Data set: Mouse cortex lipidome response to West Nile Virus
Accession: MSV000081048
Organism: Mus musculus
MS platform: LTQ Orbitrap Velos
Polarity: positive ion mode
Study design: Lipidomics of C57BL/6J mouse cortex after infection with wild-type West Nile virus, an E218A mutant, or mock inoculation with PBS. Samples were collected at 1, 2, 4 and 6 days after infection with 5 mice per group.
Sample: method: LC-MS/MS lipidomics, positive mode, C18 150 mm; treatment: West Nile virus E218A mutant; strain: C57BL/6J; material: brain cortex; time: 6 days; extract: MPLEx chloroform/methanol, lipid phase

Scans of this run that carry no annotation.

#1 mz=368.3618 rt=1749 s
|m/z|relative abundance|
|:---|:---|
|101.079|4|
|113.043|7|
|130.070|5|
|150.096|6|
|154.086|15|
|158.115|12|
|160.067|7|
|161.194|14|
|193.189|10|
|199.984|25|
|206.038|16|
|215.151|54|
|224.234|21|
|247.203|10|
|268.209|25|
|292.101|36|
|301.286|20|
|307.205|9|
|308.161|99|
|316.359|13|
|322.110|6|
|326.798|37|
|336.343|86|
|337.383|15|
|338.353|73|
|340.270|60|
|350.185|100|
|352.256|16|

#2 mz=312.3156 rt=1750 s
|m/z|relative abundance|
|:---|:---|
|110.112|1|
|114.137|1|
|126.101|1|
|135.131|1|
|137.105|1|
|139.083|1|
|142.152|1|
|151.082|2|
|156.128|1|
|157.067|1|
|166.190|1|
|178.151|1|
|179.168|1|
|180.230|1|
|184.113|1|
|185.181|1|
|186.142|1|
|192.216|1|
|193.241|2|
|199.202|2|
|200.179|1|
|207.200|1|
|213.140|2|
|214.241|1|
|221.188|1|
|227.197|3|
|228.283|2|
|241.244|1|
|242.223|2|
|255.299|1|
|256.300|2|
|270.329|1|
|276.236|6|
|277.227|46|
|294.280|11|
|295.265|100|

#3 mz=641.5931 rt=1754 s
|m/z|relative abundance|
|:---|:---|
|132.082|7|
|142.929|5|
|255.138|7|
|273.303|9|
|279.075|6|
|283.267|27|
|285.286|8|
|301.125|28|
|330.155|9|
|332.354|64|
|333.346|25|
|337.274|4|
|340.188|5|
|341.386|100|
|343.165|8|
|350.270|5|
|356.218|8|
|357.285|16|
|358.232|4|
|367.426|6|
|372.960|24|
|376.166|5|
|395.444|13|
|475.446|7|
|487.433|10|
|493.413|6|
|542.266|5|
|556.281|6|
|576.528|9|
|582.200|10|
|583.377|23|
|585.531|6|
|596.730|20|
|600.233|12|
|623.728|9|
|624.357|12|

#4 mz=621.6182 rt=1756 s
|m/z|relative abundance|
|:---|:---|
|151.121|10|
|184.064|41|
|246.161|9|
|263.251|9|
|265.293|28|
|268.331|12|
|281.244|9|
|291.240|8|
|310.300|59|
|311.267|97|
|313.297|24|
|339.932|100|
|341.332|17|
|365.278|8|
|385.709|44|
|433.250|17|
|434.159|12|
|448.773|17|
|452.787|9|
|463.375|10|
|468.536|9|
|481.465|18|
|512.701|13|
|533.580|11|
|541.335|18|
|561.543|12|
|565.286|20|
|566.560|10|
|575.716|21|
|577.119|10|
|578.516|11|
|594.698|8|
|603.741|9|
|604.577|31|
|605.629|11|
|607.217|21|

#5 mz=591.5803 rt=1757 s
|m/z|relative abundance|
|:---|:---|
|137.139|11|
|175.164|20|
|209.147|33|
|213.088|11|
|260.162|18|
|261.199|16|
|276.257|12|
|278.258|19|
|281.867|26|
|289.190|14|
|308.215|19|
|321.207|18|
|336.876|29|
|387.302|23|
|398.228|11|
|405.203|22|
|417.349|24|
|422.404|21|
|431.336|26|
|457.978|12|
|483.060|12|
|493.560|28|
|494.505|34|
|505.328|100|
|506.092|28|
|523.180|28|
|530.185|20|
|533.780|11|
|535.194|18|
|536.216|23|
|541.139|12|
|541.841|20|
|548.282|15|
|556.284|16|
|573.784|67|
|574.629|36|

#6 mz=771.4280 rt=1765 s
|m/z|relative abundance|
|:---|:---|
|110.060|5|
|155.010|2|
|170.097|4|
|206.036|2|
|206.073|19|
|207.076|7|
|223.100|18|
|224.103|7|
|264.019|4|
|272.084|4|
|273.087|3|
|282.073|1|
|289.110|11|
|290.113|7|
|307.121|3|
|308.124|2|
|341.305|13|
|342.308|16|
|425.347|1|
|462.126|2|
|522.318|1|
|523.322|3|
|547.338|2|
|548.335|3|
|549.338|8|
|613.384|7|
|629.407|3|
|630.411|40|
|645.314|5|
|648.422|11|
|673.516|3|
|711.360|10|
|727.384|6|
|728.388|100|
|754.404|9|
|771.428|49|

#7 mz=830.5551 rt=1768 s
|m/z|relative abundance|
|:---|:---|
|183.944|25|
|239.088|8|
|366.943|9|
|368.413|16|
|482.471|8|
|499.437|12|
|505.022|12|
|506.355|9|
|526.603|12|
|546.149|74|
|549.242|13|
|564.201|9|
|574.253|16|
|612.352|13|
|620.434|12|
|634.443|11|
|638.453|10|
|649.355|8|
|688.202|10|
|689.768|14|
|690.643|12|
|702.543|15|
|706.597|9|
|712.325|8|
|730.373|13|
|732.627|34|
|743.542|22|
|744.416|17|
|769.555|12|
|771.531|21|
|787.683|12|
|794.834|20|
|798.510|22|
|808.056|17|
|812.551|100|
|814.037|17|

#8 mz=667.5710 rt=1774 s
|m/z|relative abundance|
|:---|:---|
|183.939|6|
|187.163|5|
|219.103|15|
|223.129|23|
|307.273|32|
|326.281|21|
|327.247|33|
|328.138|57|
|346.165|14|
|375.923|20|
|384.065|36|
|392.396|31|
|400.230|10|
|402.261|75|
|444.361|21|
|449.371|25|
|479.524|15|
|482.559|15|
|515.501|17|
|523.720|27|
|527.503|11|
|570.623|40|
|573.211|27|
|582.125|16|
|606.141|15|
|625.263|39|
|626.844|21|
|649.661|100|
|650.349|26|

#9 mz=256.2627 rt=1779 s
|m/z|relative abundance|
|:---|:---|
|74.109|10|
|84.022|6|
|88.077|29|
|97.113|16|
|98.036|10|
|100.087|11|
|102.109|100|
|114.069|9|
|128.079|4|
|129.995|18|
|135.115|7|
|141.153|5|
|147.168|5|
|163.201|4|
|181.140|7|
|192.190|10|
|209.139|6|
|210.181|8|
|211.206|5|
|212.261|10|
|238.190|49|

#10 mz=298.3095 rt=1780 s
|m/z|relative abundance|
|:---|:---|
|116.123|3|
|151.145|2|
|171.121|3|
|175.100|2|
|181.164|4|
|199.132|5|
|214.229|3|
|235.236|2|
|243.175|2|
|263.323|20|
|280.223|58|
|281.195|100|

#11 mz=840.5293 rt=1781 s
|m/z|relative abundance|
|:---|:---|
|184.201|2|
|310.237|3|
|341.359|4|
|421.346|3|
|449.376|4|
|465.256|4|
|477.236|3|
|478.157|2|
|482.194|3|
|491.444|3|
|500.300|2|
|572.419|3|
|574.474|5|
|632.419|4|
|655.540|3|
|657.420|2|
|663.674|4|
|672.561|3|
|681.558|12|
|699.591|12|
|706.549|3|
|716.606|5|
|717.453|8|
|726.365|3|
|753.551|8|
|760.519|2|
|761.701|6|
|779.466|6|
|780.598|3|
|781.462|5|
|796.502|4|
|797.696|11|
|804.485|19|
|822.473|100|
|823.505|7|
|840.520|82|

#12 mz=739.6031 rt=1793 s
|m/z|relative abundance|
|:---|:---|
|183.996|47|
|269.271|14|
|303.211|20|
|379.275|14|
|399.193|42|
|400.207|31|
|412.189|19|
|421.245|12|
|427.208|12|
|448.378|32|
|456.185|17|
|474.121|34|
|508.133|26|
|543.352|22|
|553.713|22|
|564.574|12|
|578.387|24|
|595.618|11|
|598.645|34|
|601.416|15|
|614.575|20|
|617.520|30|
|623.756|12|
|641.578|38|
|642.519|89|
|646.044|19|
|653.480|28|
|661.739|23|
|665.636|73|
|681.585|60|
|684.413|32|
|696.545|18|
|719.592|36|
|721.728|81|
|722.545|100|
|723.664|13|

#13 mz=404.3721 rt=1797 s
|m/z|relative abundance|
|:---|:---|
|104.992|2|
|106.847|2|
|123.081|2|
|126.942|1|
|137.018|27|
|138.022|3|
|140.107|3|
|154.970|2|
|165.800|1|
|170.096|3|
|192.841|1|
|203.172|1|
|206.073|5|
|207.076|4|
|230.847|1|
|234.787|2|
|243.943|2|
|265.279|2|
|320.212|2|
|321.218|12|
|322.208|2|
|329.242|14|
|330.246|100|
|369.317|2|
|386.285|1|
|386.340|4|
|387.265|18|
|387.323|3|
|388.257|4|
|404.376|25|

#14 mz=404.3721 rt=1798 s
|m/z|relative abundance|
|:---|:---|
|123.035|9|
|136.961|39|
|138.113|12|
|197.037|6|
|261.202|12|
|263.038|3|
|272.161|4|
|329.200|16|
|330.267|100|
|346.851|3|
|348.358|3|
|386.193|95|
|387.185|76|
|398.068|15|

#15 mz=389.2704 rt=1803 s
|m/z|relative abundance|
|:---|:---|
|170.099|5|
|171.141|8|
|184.235|3|
|206.061|15|
|207.136|13|
|221.125|1|
|233.104|1|
|251.235|2|
|272.171|1|
|297.210|1|
|306.248|31|
|307.246|28|
|308.037|1|
|338.285|2|
|372.243|50|
|373.227|100|

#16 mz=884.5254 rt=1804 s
|m/z|relative abundance|
|:---|:---|
|93.070|1|
|95.085|1|
|104.107|2|
|105.070|1|
|107.049|1|
|107.085|1|
|119.086|1|
|121.101|1|
|125.000|3|
|155.010|2|
|167.980|2|
|184.073|100|
|185.077|4|
|186.017|2|
|341.305|17|
|354.298|1|
|421.195|2|
|465.233|1|
|465.360|2|
|491.368|1|
|508.277|1|
|513.234|1|
|600.226|2|
|681.501|1|
|699.518|2|
|717.442|1|
|797.507|12|
|866.500|1|

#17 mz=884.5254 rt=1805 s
|m/z|relative abundance|
|:---|:---|
|183.989|6|
|421.237|7|
|526.467|10|
|552.395|3|
|578.470|2|
|600.339|13|
|601.173|5|
|624.544|6|
|650.391|4|
|676.703|2|
|681.560|7|
|699.646|15|
|717.477|6|
|726.615|6|
|739.488|8|
|758.464|2|
|760.641|3|
|779.584|4|
|786.573|6|
|788.412|5|
|797.501|90|
|798.490|4|
|799.372|2|
|824.541|9|
|825.569|17|
|830.751|2|
|834.924|3|
|840.133|3|
|840.743|2|
|841.635|10|
|848.653|32|
|852.533|18|
|853.735|3|
|865.615|14|
|866.598|100|
|867.576|4|

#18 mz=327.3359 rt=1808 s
|m/z|relative abundance|
|:---|:---|
|98.952|2|
|109.087|1|
|123.140|3|
|133.158|6|
|149.118|2|
|160.126|1|
|163.194|3|
|165.210|4|
|174.983|11|
|177.134|1|
|186.967|3|
|194.048|3|
|215.188|2|
|222.244|2|
|225.194|4|
|239.289|11|
|245.119|4|
|250.980|100|
|255.187|5|
|257.222|4|
|261.296|2|
|264.298|3|
|265.116|3|
|267.232|7|
|268.182|1|
|270.937|2|
|272.096|1|
|281.235|14|
|285.195|8|
|292.356|4|
|299.358|3|
|308.045|1|
|309.330|21|

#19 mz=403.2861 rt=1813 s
|m/z|relative abundance|
|:---|:---|
|170.123|9|
|198.204|3|
|200.199|2|
|204.056|1|
|206.044|24|
|216.233|1|
|264.285|4|
|276.342|1|
|320.183|46|
|329.307|2|
|342.136|1|
|351.258|1|
|356.391|1|
|366.312|9|
|367.269|1|
|384.401|14|
|385.366|5|
|386.284|100|
|387.429|1|

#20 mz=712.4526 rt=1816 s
|m/z|relative abundance|
|:---|:---|
|184.039|3|
|210.099|3|
|238.243|4|
|373.205|5|
|405.961|19|
|409.456|4|
|427.940|6|
|446.320|10|
|457.269|6|
|465.289|9|
|488.687|14|
|495.265|6|
|522.192|6|
|536.494|3|
|541.601|3|
|571.524|27|
|572.485|100|
|583.440|8|
|588.603|6|
|589.843|12|
|601.213|5|
|613.728|4|
|614.673|14|
|615.463|19|
|649.853|5|
|652.284|5|
|653.332|18|
|658.254|4|
|669.537|7|
|670.283|12|
|676.465|11|
|680.540|8|
|686.308|4|
|694.360|23|
|696.479|6|
|710.037|3|

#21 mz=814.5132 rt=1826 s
|m/z|relative abundance|
|:---|:---|
|95.086|2|
|104.107|2|
|125.000|2|
|142.026|6|
|164.008|1|
|164.106|1|
|184.073|100|
|199.112|1|
|206.073|3|
|207.998|5|
|217.122|2|
|257.190|3|
|289.110|2|
|297.185|3|
|299.200|2|
|313.275|1|
|315.195|5|
|333.205|3|
|339.289|8|
|341.304|16|
|378.114|2|
|389.235|2|
|395.316|5|
|407.243|2|
|449.360|2|
|477.355|1|
|596.279|1|
|629.404|2|
|631.489|4|
|637.484|2|
|655.494|4|
|673.508|12|
|716.541|1|
|727.379|6|
|755.485|1|
|771.417|2|

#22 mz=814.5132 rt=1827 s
|m/z|relative abundance|
|:---|:---|
|184.120|8|
|376.202|3|
|378.218|11|
|449.453|5|
|457.982|4|
|465.523|7|
|474.162|13|
|530.340|5|
|548.355|4|
|590.498|5|
|591.462|3|
|596.273|21|
|602.457|5|
|618.370|6|
|629.611|11|
|631.470|4|
|639.635|4|
|647.495|5|
|649.582|5|
|655.717|4|
|663.461|3|
|673.562|31|
|674.496|11|
|691.503|8|
|714.489|7|
|716.605|13|
|727.410|100|
|728.421|3|
|755.500|18|
|771.467|25|
|772.554|6|
|778.630|6|
|779.924|4|
|796.586|53|
|809.209|4|
|814.523|73|

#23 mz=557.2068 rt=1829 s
|m/z|relative abundance|
|:---|:---|
|128.019|2|
|183.185|12|
|184.098|2|
|187.082|2|
|259.313|3|
|276.154|10|
|295.258|4|
|311.324|3|
|340.160|7|
|341.277|2|
|398.435|2|
|400.458|4|
|416.322|2|
|421.465|3|
|423.372|3|
|433.448|2|
|443.461|2|
|455.208|2|
|460.491|6|
|472.369|4|
|483.390|3|
|493.501|22|
|497.823|2|
|501.225|2|
|511.429|5|
|515.031|5|
|521.688|2|
|522.564|9|
|523.606|2|
|533.773|3|
|536.786|2|
|538.651|9|
|539.555|33|
|540.398|100|
|541.692|3|
|547.600|5|

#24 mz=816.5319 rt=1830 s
|m/z|relative abundance|
|:---|:---|
|184.140|6|
|385.287|2|
|408.189|2|
|415.176|2|
|423.225|2|
|465.304|12|
|466.295|2|
|476.140|3|
|493.452|3|
|514.809|2|
|522.582|2|
|564.411|3|
|614.595|2|
|616.520|3|
|631.606|9|
|632.493|2|
|639.665|2|
|671.726|2|
|675.588|10|
|676.657|3|
|716.245|2|
|728.479|2|
|729.515|22|
|736.548|2|
|738.720|2|
|755.641|3|
|757.091|7|
|772.623|2|
|773.553|26|
|780.456|3|
|781.200|2|
|798.506|39|
|799.633|26|
|801.603|3|
|808.682|4|
|816.544|100|

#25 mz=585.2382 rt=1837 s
|m/z|relative abundance|
|:---|:---|
|171.188|10|
|203.101|4|
|243.250|5|
|297.783|5|
|300.322|3|
|303.296|2|
|325.249|2|
|327.936|2|
|339.237|5|
|341.295|12|
|342.271|2|
|394.321|3|
|402.253|3|
|449.338|4|
|454.802|4|
|467.473|6|
|471.558|3|
|482.106|2|
|486.520|3|
|502.604|4|
|511.519|2|
|520.595|3|
|521.507|100|
|522.418|7|
|524.577|4|
|525.359|4|
|526.622|5|
|528.381|6|
|529.204|2|
|539.435|33|
|541.375|2|
|543.199|2|
|566.485|8|
|567.508|30|
|568.621|3|
|575.895|2|

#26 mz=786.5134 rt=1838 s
|m/z|relative abundance|
|:---|:---|
|120.966|6|
|124.076|4|
|126.154|3|
|155.010|5|
|164.008|4|
|170.095|5|
|184.073|100|
|187.145|3|
|194.115|4|
|206.073|11|
|207.998|7|
|208.070|16|
|221.081|4|
|225.096|11|
|236.125|5|
|263.237|3|
|270.063|3|
|305.122|7|
|306.288|3|
|341.304|23|
|383.316|5|
|395.316|12|
|397.311|3|
|507.305|5|
|536.332|6|
|562.348|4|
|603.470|5|
|645.419|31|
|660.321|6|
|663.438|8|
|693.214|3|
|726.375|15|
|730.399|5|
|743.398|39|
|769.412|4|
|775.071|3|

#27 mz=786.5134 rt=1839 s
|m/z|relative abundance|
|:---|:---|
|208.109|7|
|249.124|6|
|252.104|8|
|324.053|7|
|348.309|9|
|367.121|8|
|368.111|7|
|397.244|10|
|433.324|9|
|437.265|7|
|458.441|6|
|477.444|25|
|480.152|7|
|493.137|10|
|502.179|7|
|518.497|7|
|520.385|25|
|529.579|9|
|531.412|14|
|548.353|20|
|562.509|23|
|598.452|7|
|601.914|7|
|603.870|8|
|638.424|7|
|645.514|51|
|660.546|9|
|663.558|13|
|706.681|6|
|727.721|16|
|729.390|15|
|730.581|6|
|743.608|80|
|759.020|7|
|768.426|100|
|769.554|14|

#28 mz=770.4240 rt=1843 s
|m/z|relative abundance|
|:---|:---|
|206.076|8|
|223.055|14|
|224.009|2|
|247.119|2|
|289.171|2|
|341.397|3|
|350.286|1|
|388.700|1|
|406.270|1|
|450.389|1|
|464.256|4|
|486.256|3|
|520.443|2|
|534.609|1|
|548.363|36|
|552.375|2|
|563.685|1|
|574.697|2|
|587.548|3|
|593.277|2|
|598.553|2|
|628.531|2|
|629.493|29|
|647.454|8|
|672.690|2|
|683.491|2|
|711.487|7|
|727.323|100|
|727.987|2|
|752.529|12|
|753.623|10|

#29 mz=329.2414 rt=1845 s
|m/z|relative abundance|
|:---|:---|
|137.019|14|
|175.112|21|
|179.106|3|
|185.100|15|
|194.998|13|
|197.165|11|
|231.079|9|
|233.172|7|
|253.193|13|
|265.282|21|
|269.219|7|
|274.145|7|
|283.162|9|
|285.222|12|
|287.095|6|
|311.208|100|
|312.268|39|
|316.014|8|

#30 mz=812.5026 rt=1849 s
|m/z|relative abundance|
|:---|:---|
|184.001|29|
|207.884|4|
|276.160|4|
|341.324|14|
|385.340|4|
|465.161|4|
|492.175|5|
|528.241|11|
|530.255|4|
|590.423|6|
|594.252|10|
|601.183|4|
|605.829|8|
|613.443|9|
|627.612|19|
|632.717|5|
|636.188|4|
|653.471|10|
|670.638|7|
|671.563|100|
|675.525|4|
|689.527|5|
|714.605|13|
|715.372|7|
|725.522|8|
|730.377|4|
|735.644|5|
|753.676|27|
|754.802|5|
|756.425|5|
|762.633|6|
|769.546|14|
|776.506|8|
|780.649|13|
|794.542|95|
|812.497|83|

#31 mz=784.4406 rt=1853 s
|m/z|relative abundance|
|:---|:---|
|184.047|15|
|223.083|8|
|266.264|6|
|341.376|13|
|376.359|6|
|393.826|8|
|420.515|8|
|480.419|13|
|482.394|7|
|499.880|19|
|516.494|23|
|518.295|14|
|528.256|8|
|561.506|6|
|562.456|24|
|581.281|7|
|601.694|7|
|606.293|6|
|633.855|9|
|642.499|6|
|643.498|81|
|644.606|5|
|662.005|8|
|686.582|24|
|688.426|7|
|697.480|8|
|699.497|8|
|723.362|22|
|724.303|5|
|725.654|58|
|728.549|5|
|741.314|100|
|742.212|16|
|748.580|22|
|766.586|47|
|767.580|7|

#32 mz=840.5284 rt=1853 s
|m/z|relative abundance|
|:---|:---|
|91.054|3|
|93.070|2|
|95.086|3|
|105.070|2|
|109.065|4|
|109.101|3|
|117.070|3|
|119.085|3|
|120.966|4|
|125.000|2|
|131.085|4|
|143.085|2|
|146.982|3|
|169.101|3|
|171.117|3|
|184.073|100|
|185.076|3|
|199.111|3|
|207.998|15|
|294.316|5|
|310.310|5|
|323.200|3|
|341.210|2|
|341.305|27|
|392.292|2|
|557.418|4|
|633.581|4|
|655.564|4|
|657.508|38|
|663.492|8|
|681.505|19|
|699.512|25|
|717.524|3|
|779.476|7|
|781.502|6|
|797.493|6|

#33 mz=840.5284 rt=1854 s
|m/z|relative abundance|
|:---|:---|
|402.242|6|
|421.188|15|
|445.221|4|
|465.299|17|
|482.351|5|
|498.383|4|
|500.375|4|
|533.401|7|
|552.214|4|
|556.392|16|
|557.250|13|
|558.349|5|
|584.584|13|
|632.474|13|
|655.678|6|
|657.608|8|
|663.630|13|
|695.571|10|
|699.641|33|
|708.610|9|
|715.600|6|
|716.686|4|
|721.546|4|
|740.701|4|
|753.735|5|
|755.031|7|
|761.527|5|
|768.428|5|
|779.545|8|
|781.699|24|
|797.621|100|
|804.655|25|
|814.109|5|
|822.555|86|
|823.498|36|
|824.372|10|

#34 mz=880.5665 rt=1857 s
|m/z|relative abundance|
|:---|:---|
|104.107|2|
|125.000|3|
|184.073|100|
|509.204|1|
|696.482|1|
|697.501|72|
|739.506|1|
|793.476|11|
|821.493|28|
|880.577|6|

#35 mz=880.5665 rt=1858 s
|m/z|relative abundance|
|:---|:---|
|184.066|3|
|504.351|1|
|522.421|1|
|596.326|1|
|644.402|1|
|646.486|1|
|662.408|2|
|697.474|5|
|756.355|1|
|757.594|2|
|793.500|23|
|794.494|1|
|821.485|100|
|822.149|3|
|837.564|4|
|844.587|4|
|862.548|24|
|863.492|1|

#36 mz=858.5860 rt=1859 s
|m/z|relative abundance|
|:---|:---|
|184.024|24|
|395.253|2|
|443.332|2|
|506.518|3|
|508.386|6|
|518.262|2|
|524.538|6|
|574.306|12|
|576.431|3|
|602.451|5|
|624.464|4|
|635.563|2|
|651.681|7|
|662.440|2|
|673.603|29|
|700.539|4|
|701.597|2|
|702.524|2|
|717.021|2|
|717.633|3|
|718.507|3|
|728.426|2|
|735.693|8|
|741.607|2|
|744.711|2|
|758.483|7|
|760.547|4|
|771.544|22|
|797.426|2|
|799.450|10|
|814.168|3|
|814.852|3|
|815.565|8|
|822.566|19|
|840.589|100|
|841.463|9|

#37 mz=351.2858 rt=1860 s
|m/z|relative abundance|
|:---|:---|
|85.994|4|
|125.129|3|
|141.189|4|
|151.164|8|
|155.076|4|
|165.075|10|
|170.193|4|
|175.936|4|
|177.157|5|
|178.105|6|
|184.149|3|
|191.074|5|
|197.202|5|
|199.202|3|
|225.214|9|
|227.271|8|
|234.169|3|
|238.189|5|
|259.256|4|
|266.757|3|
|270.270|5|
|274.342|6|
|281.133|3|
|287.278|4|
|291.253|3|
|292.262|5|
|294.270|4|
|297.186|4|
|302.293|5|
|305.376|8|
|316.310|46|
|323.343|3|
|332.368|5|
|333.276|69|
|334.366|100|
|335.206|3|

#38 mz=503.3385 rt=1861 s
|m/z|relative abundance|
|:---|:---|
|133.153|4|
|134.996|11|
|205.020|3|
|219.097|2|
|249.290|9|
|276.200|2|
|281.125|7|
|342.865|5|
|353.291|4|
|369.455|3|
|379.291|7|
|415.018|8|
|418.491|12|
|419.129|13|
|447.240|8|
|462.075|4|
|484.365|5|
|485.358|100|
|486.172|11|
|494.132|11|

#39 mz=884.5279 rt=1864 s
|m/z|relative abundance|
|:---|:---|
|93.070|2|
|95.086|2|
|104.107|2|
|117.070|2|
|119.086|2|
|125.000|3|
|131.085|1|
|145.101|1|
|155.010|1|
|167.980|3|
|173.132|2|
|184.073|100|
|185.077|7|
|186.016|3|
|186.078|3|
|333.143|3|
|341.305|19|
|342.308|1|
|354.300|2|
|403.187|1|
|421.196|7|
|465.358|2|
|508.277|6|
|512.178|2|
|535.205|3|
|578.244|1|
|600.230|8|
|699.521|2|
|701.460|5|
|701.561|2|
|717.456|1|
|743.544|2|
|796.449|16|
|797.508|7|
|825.518|2|
|866.491|7|

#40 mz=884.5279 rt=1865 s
|m/z|relative abundance|
|:---|:---|
|184.063|4|
|421.223|19|
|508.324|6|
|510.379|2|
|535.306|2|
|578.416|5|
|600.264|28|
|601.331|2|
|699.676|5|
|700.719|2|
|701.523|3|
|717.600|2|
|739.526|8|
|743.574|2|
|756.546|2|
|760.488|3|
|761.610|3|
|770.581|2|
|786.474|2|
|796.511|54|
|797.559|29|
|823.636|2|
|824.573|12|
|825.521|24|
|826.619|2|
|830.597|2|
|839.672|2|
|841.007|5|
|841.696|6|
|847.628|4|
|848.696|8|
|852.360|2|
|865.680|19|
|866.559|100|
|867.626|8|
|875.078|2|
